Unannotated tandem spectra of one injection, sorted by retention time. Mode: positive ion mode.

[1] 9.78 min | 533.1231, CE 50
68.9070 3
109.9156 3
265.0036 4
296.0238 58
297.0223 47
298.0215 100
337.0493 3
339.0492 6
428.7753 3

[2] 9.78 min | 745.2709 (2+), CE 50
183.8135 21
261.0881 100
262.1372 21
277.0605 41
1059.7180 23

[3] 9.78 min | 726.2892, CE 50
130.1515 59
235.2135 72
239.1056 100
242.0415 71
499.1700 92

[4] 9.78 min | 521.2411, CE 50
56.8365 5
58.0909 6
82.4560 5
93.3230 5
120.6312 5
218.5017 7
283.0696 100

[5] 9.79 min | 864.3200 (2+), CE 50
181.6590 17
261.0880 100
277.0627 62
318.0243 17
395.5041 16

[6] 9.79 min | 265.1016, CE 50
59.0627 7
83.0082 8
114.0724 25
234.7991 9
247.0921 100

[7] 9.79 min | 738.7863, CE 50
157.1334 5
261.0879 100
262.0908 34
263.0845 13

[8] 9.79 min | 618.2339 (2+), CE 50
138.1475 33
143.6948 34
261.0884 100
310.4834 44
373.1899 35
626.6568 45

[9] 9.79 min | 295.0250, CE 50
75.3342 7
109.8117 7
118.5175 7
167.1886 7
228.4234 11
295.0254 100

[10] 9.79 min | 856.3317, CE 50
261.0884 100
503.6858 27
570.7694 25
726.6071 24

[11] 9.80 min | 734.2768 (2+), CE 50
162.0868 57
228.4321 89
239.1068 80
277.0524 100
304.7602 49
306.7624 60
307.5599 48
469.2897 55
913.7713 65

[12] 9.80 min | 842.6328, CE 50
94.9774 90
114.6688 96
374.0267 100
525.2440 98

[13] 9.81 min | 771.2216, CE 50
157.8621 4
295.0255 100
299.8461 4
533.1261 19
687.2365 4

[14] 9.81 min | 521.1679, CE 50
122.9307 2
261.0886 6
283.0698 100

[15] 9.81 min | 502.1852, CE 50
75.0063 13
222.8033 14
239.1048 25
247.0917 100
263.0858 15

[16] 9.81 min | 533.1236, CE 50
56.9583 13
296.0246 88
297.0234 43
298.0232 100

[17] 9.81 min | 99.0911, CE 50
55.6235 100

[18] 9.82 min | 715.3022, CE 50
131.1180 10
239.1059 100
276.3007 6
562.2272 8

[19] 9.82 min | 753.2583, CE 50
277.0613 100
441.1849 10
462.6894 10
515.1531 24
628.1713 11

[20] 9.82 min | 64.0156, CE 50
47.0795 100

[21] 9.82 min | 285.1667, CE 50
51.5133 25
63.6601 33
73.6892 24
94.2881 24
228.4306 28
240.1083 72
241.1033 100

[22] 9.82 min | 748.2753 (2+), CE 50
261.0856 100
622.9529 78
997.8096 67

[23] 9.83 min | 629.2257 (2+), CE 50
187.4176 62
213.8787 58
275.4235 63
283.0700 100
647.3531 68

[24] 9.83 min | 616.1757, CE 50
174.9947 7
253.8015 8
497.1436 39
498.1504 73
557.1573 68
616.1746 100

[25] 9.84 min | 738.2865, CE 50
261.0886 100
262.0911 34
531.1849 11
645.6135 11

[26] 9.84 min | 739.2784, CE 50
112.0966 37
256.7536 32
261.0887 100
263.0866 72

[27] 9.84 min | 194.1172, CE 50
58.0651 29
107.0495 19
135.0444 100
194.1165 50

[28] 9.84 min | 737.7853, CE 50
103.0991 8
194.8168 7
199.1001 8
219.8021 9
261.0880 100
426.1403 8

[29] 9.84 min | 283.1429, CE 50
59.9443 97
64.0236 83
116.9062 85
144.0387 86
150.1940 89
240.1116 98
241.1022 100

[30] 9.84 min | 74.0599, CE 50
46.0651 100
74.0602 8

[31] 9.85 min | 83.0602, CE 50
42.0338 100
83.0603 26

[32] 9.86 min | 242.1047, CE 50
124.6935 42
242.1062 100

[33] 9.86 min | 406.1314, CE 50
83.8891 21
112.3675 23
189.9705 22
254.6146 21
406.1327 100

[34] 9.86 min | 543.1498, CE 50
89.5036 27
107.3288 26
268.3577 22
283.0706 100
369.2284 23

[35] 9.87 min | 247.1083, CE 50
54.9676 52
126.8681 53
144.9931 100
190.0497 52
247.1110 70

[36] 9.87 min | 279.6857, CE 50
63.5788 64
82.8592 83
154.7633 71
170.5735 69
170.5935 72
279.6853 100

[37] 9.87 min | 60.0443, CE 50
42.0336 2
43.0178 35
54.6826 1
60.0443 100

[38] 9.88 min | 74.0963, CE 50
46.0651 12
74.0964 100

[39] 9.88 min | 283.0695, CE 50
88.0755 11
131.1181 13
135.9374 10
239.1060 100
283.0699 99

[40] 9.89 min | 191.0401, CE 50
62.9818 12
67.9425 11
173.0297 12
191.0400 100

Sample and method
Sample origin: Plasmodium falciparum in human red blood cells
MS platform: Thermo Orbitrap Exploris 240
Material: red blood cells
Strain: PfD7-GFP
Dose: 41 µM
Time: 12 h
Health: infected
Sample: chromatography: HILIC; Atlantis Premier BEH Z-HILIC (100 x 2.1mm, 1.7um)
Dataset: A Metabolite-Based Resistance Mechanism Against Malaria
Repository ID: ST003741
